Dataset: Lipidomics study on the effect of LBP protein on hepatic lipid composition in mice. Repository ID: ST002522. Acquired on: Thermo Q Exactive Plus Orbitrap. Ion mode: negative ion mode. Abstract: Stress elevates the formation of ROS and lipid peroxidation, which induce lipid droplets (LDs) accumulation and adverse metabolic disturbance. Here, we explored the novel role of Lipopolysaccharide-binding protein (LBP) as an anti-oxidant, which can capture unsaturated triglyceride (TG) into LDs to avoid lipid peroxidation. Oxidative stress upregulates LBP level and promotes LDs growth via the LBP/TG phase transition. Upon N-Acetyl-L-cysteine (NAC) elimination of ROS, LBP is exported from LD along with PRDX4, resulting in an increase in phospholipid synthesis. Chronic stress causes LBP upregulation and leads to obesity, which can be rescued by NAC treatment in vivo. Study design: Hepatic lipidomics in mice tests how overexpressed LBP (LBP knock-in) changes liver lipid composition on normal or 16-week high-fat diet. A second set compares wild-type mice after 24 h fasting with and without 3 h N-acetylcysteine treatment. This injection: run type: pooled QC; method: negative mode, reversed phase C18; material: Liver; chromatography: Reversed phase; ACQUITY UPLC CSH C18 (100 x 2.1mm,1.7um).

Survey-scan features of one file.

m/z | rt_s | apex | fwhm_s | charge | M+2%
230.9539 | 670 | 1.4e5 | 26 | - | -
820.5801 | 672 | 3.2e5 | 7 | 1 | -
256.9531 | 672 | 2.9e5 | 11 | - | -
1010.5494 | 672 | 2.8e5 | 4 | - | -
794.5286 | 672 | 1.6e5 | 10 | - | -
214.9982 | 672 | 1.2e5 | 29 | - | -
848.6118 | 672 | 1.0e5 | 6 | - | -
285.9063 | 672 | 9.4e4 | 27 | - | -
729.5434 | 672 | 8.0e4 | 7 | - | -
942.5618 | 673 | 9.0e5 | 7 | 1 | -
796.5586 | 673 | 4.7e5 | 5 | - | -
201.6467 | 673 | 3.0e5 | 7 | - | -
936.5466 | 673 | 2.3e5 | 5 | 1 | -
890.5582 | 673 | 1.8e5 | 16 | 1 | -
201.8975 | 673 | 1.5e5 | 5 | - | -
798.5577 | 673 | 1.5e5 | 5 | - | -
1568.1710 | 673 | 1.5e5 | 5 | - | -
201.6527 | 673 | 1.4e5 | 7 | - | -
746.5662 | 673 | 1.4e5 | 5 | - | -
965.6145 | 674 | 2.6e5 | 5 | - | -
1594.1882 | 674 | 2.1e5 | 5 | 1 | -
1046.5216 | 674 | 1.0e5 | 13 | - | -
1207.7110 | 676 | 4.2e5 | 7 | 1 | -
893.6153 | 676 | 2.4e5 | 5 | 1 | -
705.5095 | 676 | 2.0e5 | 7 | - | -
988.6899 | 676 | 1.8e5 | 7 | - | -
769.6152 | 676 | 1.6e5 | 5 | - | -
207.4100 | 676 | 1.4e5 | 5 | - | -
968.5778 | 677 | 7.5e5 | 15 | 1 | 19
537.4855 | 677 | 4.6e5 | 12 | 1 | -
962.6756 | 677 | 4.0e5 | 5 | 1 | -
978.5310 | 677 | 3.2e5 | 13 | 1 | -
743.6009 | 677 | 2.8e5 | 7 | 1 | -
939.6028 | 677 | 2.1e5 | 9 | - | -
1617.2457 | 677 | 2.0e5 | 5 | - | -
731.5236 | 677 | 1.0e5 | 7 | - | -
215.0654 | 677 | 8.1e4 | 66 | - | -
822.5747 | 679 | 7.4e5 | 11 | 1 | 41
208.4013 | 679 | 6.2e5 | 7 | - | -
208.1569 | 679 | 6.1e5 | 7 | - | -
1591.2290 | 679 | 5.9e5 | 7 | 1 | 53
772.5823 | 679 | 5.2e5 | 7 | 1 | -
962.5592 | 679 | 3.7e5 | 9 | 1 | -
844.5817 | 679 | 3.6e5 | 5 | 1 | -
1688.1952 | 679 | 3.2e5 | 7 | 1 | 49
208.4077 | 679 | 2.7e5 | 7 | - | -
884.5640 | 679 | 2.3e5 | 11 | - | -
916.5679 | 679 | 2.1e5 | 15 | 1 | -
200.9059 | 679 | 2.1e5 | 7 | - | -
1030.5488 | 679 | 2.0e5 | 13 | 1 | -
914.5099 | 679 | 1.8e5 | 9 | 1 | -
946.5798 | 679 | 1.8e5 | 9 | 1 | -
1659.2128 | 679 | 1.3e5 | 5 | 1 | -
793.5944 | 679 | 1.2e5 | 9 | - | -
1646.2259 | 679 | 1.2e5 | 8 | 1 | -
201.1569 | 679 | 1.1e5 | 7 | - | -
200.9117 | 679 | 1.0e5 | 7 | - | -
987.1614 | 679 | 8.1e4 | 5 | - | -
908.6344 | 680 | 6.8e5 | 9 | 1 | 20
788.5566 | 680 | 3.5e5 | 7 | 1 | -
1019.5340 | 680 | 9.8e4 | 12 | - | -
764.5563 | 681 | 4.7e5 | 7 | 1 | -
1582.1686 | 681 | 3.1e5 | 5 | 1 | 58
1671.2242 | 681 | 2.6e5 | 5 | - | -
1500.9074 | 681 | 2.1e5 | 8 | 1 | -
842.5863 | 681 | 1.8e5 | 13 | 1 | -
801.5882 | 681 | 1.4e5 | 5 | - | -
225.1477 | 681 | 1.2e5 | 13 | - | -
239.0906 | 681 | 1.0e5 | 48 | - | -
950.6062 | 683 | 9.2e5 | 7 | 1 | -
886.5522 | 683 | 6.4e5 | 8 | 1 | -
816.5716 | 683 | 1.9e5 | 18 | 1 | -
1643.2609 | 683 | 1.5e5 | 7 | 1 | 43
220.6547 | 683 | 1.2e5 | 5 | - | -
924.5233 | 683 | 8.5e4 | 5 | - | -
930.5419 | 684 | 2.5e5 | 5 | 1 | -
1036.5651 | 684 | 1.8e5 | 16 | 1 | -
1014.7050 | 684 | 1.7e5 | 5 | - | -
1018.5914 | 684 | 1.6e5 | 5 | 1 | -
213.9137 | 684 | 1.5e5 | 7 | - | -
746.5831 | 684 | 9.1e4 | 8 | - | -
1001.5850 | 684 | 8.2e4 | 5 | - | -
907.6172 | 684 | 7.8e4 | 5 | - | -
836.5371 | 685 | 6.8e5 | 8 | 1 | -
206.9708 | 685 | 6.1e5 | 178 | - | -
614.5155 | 685 | 5.8e5 | 7 | 1 | -
991.6298 | 685 | 4.1e5 | 7 | 1 | -
845.6269 | 685 | 2.1e5 | 5 | - | -
1059.6194 | 685 | 1.2e5 | 5 | 1 | -
842.6256 | 685 | 1.2e5 | 8 | - | -
985.6213 | 685 | 1.1e5 | 11 | - | -
913.6080 | 685 | 9.9e4 | 5 | - | -
722.5453 | 686 | 2.8e5 | 7 | 1 | -
904.5240 | 686 | 1.8e5 | 5 | - | -
215.0192 | 686 | 1.7e5 | 173 | - | -
221.0228 | 686 | 1.5e5 | 50 | - | -
816.6159 | 686 | 1.3e5 | 7 | - | -
760.5607 | 686 | 1.1e5 | 7 | - | -
934.6491 | 686 | 1.1e5 | 7 | - | -
604.4870 | 686 | 9.0e4 | 5 | - | -
